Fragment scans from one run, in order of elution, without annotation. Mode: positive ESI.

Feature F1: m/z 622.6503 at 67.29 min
m/z = 97.1010 267.2683 270.3158 295.2989 298.3105 299.3130 300.3265 310.3109 323.3310 326.3784 356.3893 450.5040 604.6383 622.6439
relative abundance = 1 14 7 1 1 1 1 1 14 6 1 1 10 100

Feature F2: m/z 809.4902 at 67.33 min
m/z = 340.0859 435.5272 749.7086 750.7399 791.9693 792.6003
relative abundance = 17 100 4 17 4 9

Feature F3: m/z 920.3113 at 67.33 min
m/z = 147.0658 149.0450 167.0556 207.0327 209.0117 221.0846 225.0432 239.0952 281.0514 285.0099 295.1033 299.0620 355.0705 369.1220
relative abundance = 8 50 9 14 5 100 75 40 38 4 24 36 13 8

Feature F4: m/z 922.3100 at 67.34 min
m/z = 149.0451 207.0327 221.0847 222.0851 223.0813 225.0433 226.0434 227.0393 239.0952 281.0515 282.0518 295.1033 299.0621 300.0624
relative abundance = 57 14 100 23 19 73 16 14 39 33 11 19 31 11

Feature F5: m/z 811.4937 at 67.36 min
m/z = 183.9967 417.4914 435.5162 627.6954 628.7180 750.8306 751.7042 752.6832 793.8087
relative abundance = 9 3 7 16 7 6 100 48 4

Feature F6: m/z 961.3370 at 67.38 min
m/z = 817.8838 875.8238 876.8868 877.7731 901.0281 901.8826 902.9171 925.9407 926.9674 943.0098 943.9566 944.9146 945.5872 951.9756
relative abundance = 2 10 6 2 5 8 6 16 14 10 100 48 3 3

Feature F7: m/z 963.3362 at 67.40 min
m/z = 528.2399 663.5592 809.8157 877.9390 902.1079 902.8157 903.8517 904.6500 928.0524 928.9010 933.4951 945.0478 945.9103 946.8976
relative abundance = 6 6 5 10 5 16 17 14 22 7 5 31 100 34

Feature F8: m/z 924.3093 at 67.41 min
m/z = 149.0450 221.0846 222.0853 223.0812 225.0433 226.0432 227.0393 239.0951 241.0917 281.0511 283.0489 295.1034 299.0620 301.0591
relative abundance = 69 100 35 47 76 30 32 36 20 28 21 18 24 20

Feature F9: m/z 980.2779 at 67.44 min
m/z = 149.0450 221.0845 225.0432 239.0955 281.0513 285.0098 299.0621 341.0182 342.0189 355.0703 356.0713 359.0287 360.0288 415.0373
relative abundance = 94 100 76 32 86 38 93 78 37 78 46 75 41 35

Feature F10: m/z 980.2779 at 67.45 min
m/z = 149.0449 221.0844 225.0430 239.0951 281.0511 285.0099 299.0619 341.0178 344.9767 355.0702 359.0286 400.9847 415.0370 429.0882
relative abundance = 86 93 65 41 100 39 98 86 20 99 88 18 52 29

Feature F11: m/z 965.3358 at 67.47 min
m/z = 525.6913 595.6063 656.4660 657.5930 837.8858 877.9370 879.8267 904.9776 905.7451 906.6975 930.0812 946.8976 947.8111 948.7988
relative abundance = 20 26 34 17 20 21 20 47 56 22 24 74 100 15

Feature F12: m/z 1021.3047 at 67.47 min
m/z = 184.0737 268.3002 296.3302 328.9545 330.9610 389.0270 390.0351 463.9768 484.8298 496.3567 496.5453 497.5486 524.5757 525.5798
relative abundance = 12 5 4 3 12 3 9 3 3 3 96 93 100 98

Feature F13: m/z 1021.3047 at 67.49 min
m/z = 390.1904 496.6631 524.6881 525.6678 526.2800 613.7076 796.8447 838.1327 960.9445 961.8600 962.8049 964.1081 1003.1955 1004.3346
relative abundance = 4 82 97 100 3 3 2 2 4 11 10 3 7 5

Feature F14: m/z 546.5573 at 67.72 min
m/z = 95.0852 229.0807 250.2511 278.2849 292.2999 293.2689 294.2766 306.3136 321.2998 322.3079 531.5339 546.5573
relative abundance = 1 1 1 1 1 20 4 1 19 3 3 100

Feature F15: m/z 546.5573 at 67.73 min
m/z = 278.3083 293.2835 294.2441 295.0681 306.3458 320.2952 321.3153 322.3414 473.5582 488.6646 500.7143 528.5115 529.4670 531.8375
relative abundance = 8 42 86 6 8 5 44 100 46 5 4 37 58 11

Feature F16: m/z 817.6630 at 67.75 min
m/z = 184.0403 185.0512 186.0114 757.9181 758.7149 799.7723
relative abundance = 100 23 7 3 4 27

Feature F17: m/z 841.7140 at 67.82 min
m/z = 184.0322 184.8778 764.7044 781.7023 782.8076 783.7671 794.8472 823.2985 823.9037 824.7924
relative abundance = 100 3 3 4 8 4 7 5 34 3

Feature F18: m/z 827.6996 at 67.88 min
m/z = 183.9777 184.8336 575.5040 591.4471 686.8051 767.8664 768.8187 769.8038 792.4818 798.0151 809.7904 810.7509
relative abundance = 100 3 3 3 2 7 6 4 2 3 49 4

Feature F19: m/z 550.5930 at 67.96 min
m/z = 267.2682 294.3158 295.3192 296.3315 297.3348 298.3107 300.3264 532.5826 533.5850 550.5878
relative abundance = 1 6 1 6 1 1 1 5 1 100

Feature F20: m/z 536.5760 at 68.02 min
m/z = 281.0524 298.3628 299.0443 503.1077 504.2102 518.6024 519.3924 520.2045
relative abundance = 15 7 6 32 9 52 100 13

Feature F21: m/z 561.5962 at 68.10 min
m/z = 123.0557 137.0535 151.0411 165.0672 309.3260 351.3820 379.4009 393.4628 407.4948 435.5003 463.5489 477.6516 543.6488 544.5478
relative abundance = 8 11 8 13 9 11 12 13 14 13 13 16 100 9

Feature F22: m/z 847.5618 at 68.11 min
m/z = 104.1068 146.9818 184.0735 185.0771 221.0840 225.0419 521.8391 522.3401 522.8340 614.6237 663.5713 664.5651 787.5520 788.5651
relative abundance = 6 13 100 8 14 10 7 5 6 9 5 8 5 11

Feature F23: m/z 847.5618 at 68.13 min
m/z = 295.1432 322.0547 369.1561 473.6641 491.5978 531.0095 632.7187 662.7961 787.7931 788.6871 828.9746 829.9469 830.7100 838.9909
relative abundance = 11 16 14 34 60 16 18 27 18 100 16 27 12 29

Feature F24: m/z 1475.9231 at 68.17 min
m/z = 575.5056 577.8236 853.6815 855.6368 857.7787 871.7948 873.6417 875.6683 881.7596 883.7162 899.5918 901.7111 1415.4340 1431.6039
relative abundance = 11 21 13 15 13 12 100 83 53 27 71 30 13 13

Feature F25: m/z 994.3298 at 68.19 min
m/z = 147.0657 149.0450 167.0555 207.0325 209.0119 221.0845 225.0432 239.0952 281.0513 285.0099 295.1032 299.0620 355.0703 369.1221
relative abundance = 8 52 9 14 6 100 79 40 36 5 18 38 12 4

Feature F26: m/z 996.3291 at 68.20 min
m/z = 149.0448 167.0555 207.0326 221.0843 222.0848 223.0805 225.0431 226.0434 227.0386 239.0950 281.0511 295.1027 299.0618 355.0707
relative abundance = 59 10 16 100 23 12 81 14 12 39 33 17 32 11

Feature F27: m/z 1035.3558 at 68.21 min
m/z = 341.3661 430.3969 510.7217 511.7071 524.7018 525.7554 768.7308 769.7225 781.7293 919.1418 976.0486 989.9268 1017.0140 1017.9800
relative abundance = 11 30 100 76 75 77 15 13 12 11 11 10 29 28

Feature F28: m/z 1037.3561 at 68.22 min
m/z = 629.5228 726.7828 729.8747 800.0374 848.8001 914.7820 978.5480 990.4691 991.2930 996.1716 998.9824 1018.8115 1020.1780 1021.1023
relative abundance = 59 51 45 51 47 100 87 51 46 100 45 47 76 82

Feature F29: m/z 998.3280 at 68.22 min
m/z = 149.0450 221.0845 222.0847 223.0809 225.0432 226.0435 227.0393 239.0950 240.0949 241.0913 281.0518 283.0487 299.0618 301.0585
relative abundance = 69 100 38 40 91 33 41 35 21 20 32 24 36 21

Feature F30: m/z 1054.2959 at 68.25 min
m/z = 149.0450 221.0845 225.0433 239.0950 281.0514 282.0519 285.0098 299.0620 341.0177 342.0179 355.0704 356.0702 359.0287 415.0371
relative abundance = 81 95 68 42 85 30 54 81 54 28 100 54 57 36

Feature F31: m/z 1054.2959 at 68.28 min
m/z = 149.0449 221.0845 225.0431 239.0951 266.9990 281.0512 285.0097 299.0618 341.0177 344.9767 355.0702 359.0286 400.9847 415.0369
relative abundance = 67 82 53 34 14 81 41 75 53 21 100 56 18 37

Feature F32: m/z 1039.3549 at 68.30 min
m/z = 436.4230 464.5393 575.6809 603.7833 604.8332 806.7842 926.0798 979.2733 980.0269 986.9834 994.2540 1004.9124 1021.1203 1022.0599
relative abundance = 30 33 39 82 42 14 17 19 52 66 15 35 60 100

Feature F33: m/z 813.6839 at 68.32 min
m/z = 183.9943 753.6074 754.6757 755.7953 795.0656 795.8532
relative abundance = 100 17 6 3 4 23

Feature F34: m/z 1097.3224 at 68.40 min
m/z = 367.4407 633.5408 637.4125 709.5947 712.8191 869.9183 907.2318 923.8988 977.7070 1035.1533 1037.1666 1052.1010 1079.1381 1080.2408
relative abundance = 13 23 13 13 16 13 16 12 13 20 30 17 100 72

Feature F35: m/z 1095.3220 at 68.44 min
m/z = 364.6881 490.3876 512.5256 518.5836 604.6172 645.7159 966.8049 1022.3171 1034.1884 1036.1257 1037.0284 1063.0474 1077.2747 1078.1511
relative abundance = 13 20 16 13 14 13 12 19 14 33 16 13 100 73

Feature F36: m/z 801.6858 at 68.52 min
m/z = 184.0437 741.7961 742.7957 743.8552 783.2159 783.8946 784.9243
relative abundance = 100 5 11 14 7 30 2

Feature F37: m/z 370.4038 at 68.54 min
m/z = 175.2137 220.2814 233.2747 234.2941 244.2312 260.3241 288.3063 352.4312 355.2566
relative abundance = 2 2 3 2 4 5 3 100 2

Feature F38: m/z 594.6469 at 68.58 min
m/z = 254.3035 267.2782 282.2865 295.3611 296.3334 300.3273 314.3540 340.3773 341.3538 342.3848 576.6813 577.6870
relative abundance = 6 10 16 9 11 100 9 5 11 6 55 38

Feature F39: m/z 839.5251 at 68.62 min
m/z = 95.0854 97.1010 146.9819 184.0734 185.0770 340.0053 342.0008 654.6160 655.6199 656.6249 762.5051 774.5444 779.6126 780.6168
relative abundance = 4 5 12 100 4 8 5 9 54 62 5 8 58 78

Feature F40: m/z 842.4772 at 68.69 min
m/z = 97.1004 121.1011 124.9997 140.0608 140.1240 184.0735 185.0771 327.1997 329.0401 397.0999 485.1068 520.9474 578.8614 636.4932
relative abundance = 4 3 5 3 3 100 10 3 4 3 4 4 4 3

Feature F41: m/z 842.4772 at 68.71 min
m/z = 183.9653 184.9952 521.5414 522.5902 572.5916 575.5906 576.6553 783.0530 783.9162 784.7034 785.9265 824.9609 825.9029 826.8339
relative abundance = 100 12 10 6 5 7 12 8 13 7 4 27 36 18

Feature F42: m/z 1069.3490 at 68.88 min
m/z = 149.0450 167.0555 207.0325 221.0846 222.0850 223.0811 225.0432 226.0433 227.0383 239.0952 281.0511 282.0517 295.1034 299.0620
relative abundance = 50 11 17 100 20 12 82 16 11 39 30 11 11 33

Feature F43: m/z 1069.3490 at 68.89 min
m/z = 147.0658 149.0448 207.0325 221.0844 222.0851 225.0430 226.0429 239.0951 281.0511 282.0515 295.1032 299.0618 300.0621 355.0698
relative abundance = 11 57 17 100 20 83 17 40 37 10 16 36 11 12

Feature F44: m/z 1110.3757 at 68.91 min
m/z = 478.3978 606.7440 788.8365 853.8901 917.8784 1022.2983 1050.9924 1052.9398 1055.2698 1065.2090 1076.0940 1076.9351 1093.1987 1094.1122
relative abundance = 14 21 14 17 18 27 33 26 16 20 33 18 100 89

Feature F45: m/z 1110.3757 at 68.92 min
m/z = 429.4832 505.7017 749.8582 837.9901 985.9344 999.1090 1025.5677 1049.3043 1050.3403 1051.5070 1061.2955 1092.2693 1093.1514 1093.9590
relative abundance = 45 52 49 54 38 49 69 55 58 99 48 100 83 44

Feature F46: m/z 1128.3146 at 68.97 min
m/z = 149.0449 221.0845 225.0431 239.0951 281.0513 285.0099 299.0619 300.0621 341.0177 342.0183 355.0703 356.0705 359.0287 360.0284
relative abundance = 82 100 76 41 78 46 75 24 74 31 91 40 73 26

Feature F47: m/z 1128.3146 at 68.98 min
m/z = 149.0450 221.0846 225.0432 239.0950 281.0513 285.0098 299.0619 341.0180 344.9762 355.0703 359.0287 400.9843 415.0368 429.0878
relative abundance = 72 91 74 40 74 47 73 77 17 100 74 23 33 16

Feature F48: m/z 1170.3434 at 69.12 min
m/z = 409.2449 532.5017 542.2183 546.5909 563.4788 568.5250 579.6437 671.8071 810.7308 1108.0338 1110.0831 1110.9064 1152.1060 1153.1217
relative abundance = 22 28 21 34 22 30 20 19 20 26 100 23 76 32

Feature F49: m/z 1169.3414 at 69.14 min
m/z = 532.4250 546.8206 634.8326 698.7565 752.0895 799.8289 842.8140 874.7036 995.3536 1046.0189 1109.1693 1125.2803 1151.4639 1152.4388
relative abundance = 14 16 14 32 13 12 23 27 22 14 65 13 100 21

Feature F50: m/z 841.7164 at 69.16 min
m/z = 183.9893 756.6992 764.7372 781.7479 782.6987 783.7765 794.7242 823.7802
relative abundance = 100 2 3 5 13 8 3 44

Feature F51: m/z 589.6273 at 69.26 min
m/z = 151.0744 179.1117 193.1743 305.3346 337.4164 365.4437 393.4766 435.5011 477.5689 505.6734 533.6989 543.7751 553.7141 571.7078
relative abundance = 10 5 5 5 6 8 7 8 6 4 5 19 9 100

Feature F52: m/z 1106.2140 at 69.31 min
m/z = 296.3317 297.3351 535.6018 552.6092 553.6119 554.6149 555.6167
relative abundance = 6 4 2 61 100 43 5

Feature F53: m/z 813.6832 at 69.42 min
m/z = 184.0010 558.7434 574.7941 753.7079 754.7177 755.8780 795.0157 795.8713
relative abundance = 100 3 3 14 8 3 6 30

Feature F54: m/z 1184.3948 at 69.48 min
m/z = 395.4611 546.4718 552.8446 577.5143 632.9257 807.3915 1062.6223 1074.1377 1120.7458 1124.4963 1148.2725 1166.3083 1167.2560 1168.5479
relative abundance = 32 59 58 34 57 34 33 35 69 83 28 100 32 34

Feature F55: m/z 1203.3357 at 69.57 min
m/z = 267.0279 281.0038 282.0013 299.0815 341.0184 355.0727 356.1681 429.1460 430.1035 503.1644 504.2176 650.7877 651.7856 1186.2653
relative abundance = 13 47 13 14 39 73 35 100 56 39 23 30 37 15

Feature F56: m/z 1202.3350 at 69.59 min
m/z = 267.0511 281.0680 299.0969 325.0493 341.0825 355.1210 358.9163 415.0833 429.1341 503.1885 552.7851 650.8176 1184.2509 1185.4323
relative abundance = 11 47 16 22 41 74 10 13 100 49 8 66 5 11

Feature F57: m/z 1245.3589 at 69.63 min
m/z = 552.7349 609.8049 610.5972 616.5433 617.6069 618.5986 637.6299 640.5239 692.6827 693.8837 1062.6815 1157.2739 1227.2916 1228.3129
relative abundance = 14 16 16 39 62 24 13 14 21 100 13 21 16 15

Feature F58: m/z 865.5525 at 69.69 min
m/z = 340.0260 473.5725 491.5590 552.7653 681.8061 804.9295 805.8035 806.7855 807.7002 846.9288 848.0037 848.6850
relative abundance = 16 75 100 6 2 3 26 14 6 4 7 5

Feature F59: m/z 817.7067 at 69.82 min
m/z = 184.0077 184.9957 185.9854 799.8250
relative abundance = 100 21 7 29

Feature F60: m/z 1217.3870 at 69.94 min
m/z = 149.0450 207.0324 221.0844 222.0834 225.0431 226.0429 239.0949 281.0513 282.0538 295.1049 299.0622 300.0646 491.8696 665.7429
relative abundance = 54 15 89 13 100 15 41 41 8 10 50 10 8 13

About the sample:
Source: Homo sapiens
Instrument: LTQ Orbitrap Velos
Study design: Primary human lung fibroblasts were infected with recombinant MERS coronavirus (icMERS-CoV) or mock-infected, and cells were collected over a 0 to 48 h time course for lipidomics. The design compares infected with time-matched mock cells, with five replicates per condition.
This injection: method: lipidomics LC-MS/MS, positive mode, HSS T3, LTQ Orbitrap Velos; time: 0 h; material: primary lung fibroblasts; treatment: icMERS-CoV infection
Study: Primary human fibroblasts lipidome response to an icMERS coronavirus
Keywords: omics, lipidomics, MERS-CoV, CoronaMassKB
